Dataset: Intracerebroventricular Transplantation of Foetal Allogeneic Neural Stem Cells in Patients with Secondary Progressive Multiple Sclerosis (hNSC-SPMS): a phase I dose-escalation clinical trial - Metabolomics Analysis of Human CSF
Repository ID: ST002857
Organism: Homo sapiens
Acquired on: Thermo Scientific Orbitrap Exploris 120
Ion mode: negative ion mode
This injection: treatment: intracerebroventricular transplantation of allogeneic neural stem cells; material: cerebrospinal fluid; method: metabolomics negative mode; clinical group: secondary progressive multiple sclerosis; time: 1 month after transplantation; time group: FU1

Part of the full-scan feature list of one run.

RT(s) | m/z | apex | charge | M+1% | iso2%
45 | 713.4364 | 2.1e5 | - | - | -
45 | 773.9057 | 2.0e5 | - | - | -
45 | 660.9310 | 1.8e5 | - | - | -
45 | 599.9340 | 1.8e5 | - | - | -
45 | 688.8866 | 1.4e5 | - | - | -
46 | 565.9689 | 1.3e6 | - | - | -
46 | 577.9495 | 1.2e6 | - | - | -
46 | 610.9354 | 8.9e5 | 1 | 55 | -
46 | 630.9318 | 8.4e5 | - | - | -
46 | 692.9384 | 7.6e5 | 1 | 52 | -
46 | 442.9927 | 7.1e5 | - | - | -
46 | 728.8803 | 7.0e5 | - | - | -
46 | 360.9895 | 6.8e5 | - | - | -
46 | 142.9962 | 6.1e5 | - | - | -
46 | 683.9135 | 5.7e5 | - | - | -
46 | 581.9146 | 5.0e5 | - | - | -
46 | 667.9392 | 4.0e5 | - | - | -
46 | 566.4708 | 3.9e5 | - | - | -
46 | 502.9360 | 3.8e5 | - | - | -
46 | 777.8975 | 3.8e5 | - | - | -
46 | 607.4723 | 3.8e5 | - | - | -
46 | 656.9104 | 3.7e5 | - | - | -
46 | 615.9897 | 3.6e5 | - | - | -
46 | 748.9454 | 3.5e5 | - | - | -
46 | 654.9211 | 3.4e5 | - | - | -
46 | 278.9865 | 3.4e5 | - | - | -
46 | 529.9399 | 2.9e5 | - | - | -
46 | 720.9212 | 2.8e5 | - | - | -
46 | 763.9647 | 2.8e5 | - | - | -
46 | 686.8698 | 2.8e5 | - | - | -
46 | 850.8757 | 2.8e5 | - | - | -
46 | 730.8957 | 2.3e5 | - | - | -
46 | 869.9300 | 2.3e5 | - | - | -
46 | 678.8820 | 1.8e5 | - | - | -
46 | 524.9385 | 1.8e5 | - | - | -
46 | 754.4377 | 1.8e5 | - | - | -
46 | 780.4155 | 1.5e5 | - | - | -
46 | 720.9503 | 1.2e6 | - | - | -
46 | 622.9160 | 1.2e6 | - | - | -
46 | 639.9564 | 1.2e6 | - | - | -
46 | 540.9130 | 7.7e5 | 1 | 30 | -
46 | 712.9348 | 6.2e5 | - | - | -
46 | 579.9664 | 5.2e5 | - | - | -
46 | 585.9361 | 4.8e5 | - | - | -
46 | 483.9658 | 4.7e5 | - | - | -
46 | 510.0251 | 4.4e5 | - | - | -
46 | 606.9420 | 4.3e5 | - | - | -
46 | 538.9648 | 4.2e5 | - | - | -
46 | 614.9292 | 3.6e5 | - | - | -
46 | 717.9075 | 3.4e5 | - | - | -
46 | 768.8727 | 3.1e5 | - | - | -
46 | 587.4760 | 3.1e5 | - | - | -
46 | 818.8990 | 2.9e5 | - | - | -
46 | 487.9308 | 2.8e5 | - | - | -
46 | 734.9472 | 2.7e5 | - | - | -
46 | 712.9632 | 2.6e5 | - | - | -
46 | 597.9458 | 2.5e5 | - | - | -
46 | 577.9208 | 2.5e5 | - | - | -
46 | 691.9008 | 2.3e5 | - | - | -
46 | 834.8449 | 2.3e5 | - | - | -
46 | 789.8780 | 2.0e5 | - | - | -
46 | 803.8766 | 1.8e5 | - | - | -
46 | 592.4486 | 1.6e5 | 2 | 101 | -
46 | 845.9665 | 1.6e5 | - | - | -
46 | 615.4594 | 1.6e5 | - | - | -
46 | 546.9778 | 1.5e5 | - | - | -
46 | 470.9875 | 1.5e5 | - | - | -
46 | 847.8923 | 1.5e5 | - | - | -
46 | 613.8912 | 1.4e5 | - | - | -
46 | 785.8849 | 1.4e5 | - | - | -
46 | 671.9331 | 7.8e5 | - | - | -
46 | 536.9480 | 7.0e5 | 2 | 35 | -
46 | 524.9674 | 7.0e5 | - | - | -
46 | 892.8866 | 6.3e5 | - | - | -
46 | 570.9416 | 4.9e5 | - | - | -
46 | 673.9501 | 4.7e5 | - | - | -
46 | 716.8996 | 3.8e5 | - | - | -
46 | 599.4566 | 3.5e5 | 1 | 54 | -
46 | 791.8951 | 3.4e5 | - | - | -
46 | 562.9258 | 3.4e5 | - | - | -
46 | 799.9101 | 2.7e5 | - | - | -
46 | 458.9099 | 2.6e5 | - | - | -
46 | 802.8960 | 2.5e5 | - | - | -
46 | 840.9114 | 2.1e5 | - | - | -
46 | 570.4357 | 2.0e5 | - | - | -
46 | 852.8921 | 2.0e5 | - | - | -
46 | 725.4170 | 1.8e5 | - | - | -
46 | 684.4152 | 1.6e5 | - | - | -
47 | 697.9114 | 3.2e5 | - | - | -
47 | 631.4335 | 2.4e5 | - | - | -
47 | 933.8871 | 2.3e5 | - | - | -
47 | 732.9025 | 2.3e5 | - | - | -
47 | 560.9091 | 2.3e5 | - | - | -
47 | 589.9014 | 2.3e5 | - | - | -
47 | 746.4222 | 2.2e5 | - | - | -
47 | 787.4233 | 2.2e5 | - | - | -
47 | 648.9502 | 1.8e5 | - | - | -
47 | 633.4503 | 1.7e5 | - | - | -
47 | 127.0377 | 1.7e5 | - | - | -
47 | 878.8698 | 1.6e5 | - | - | -
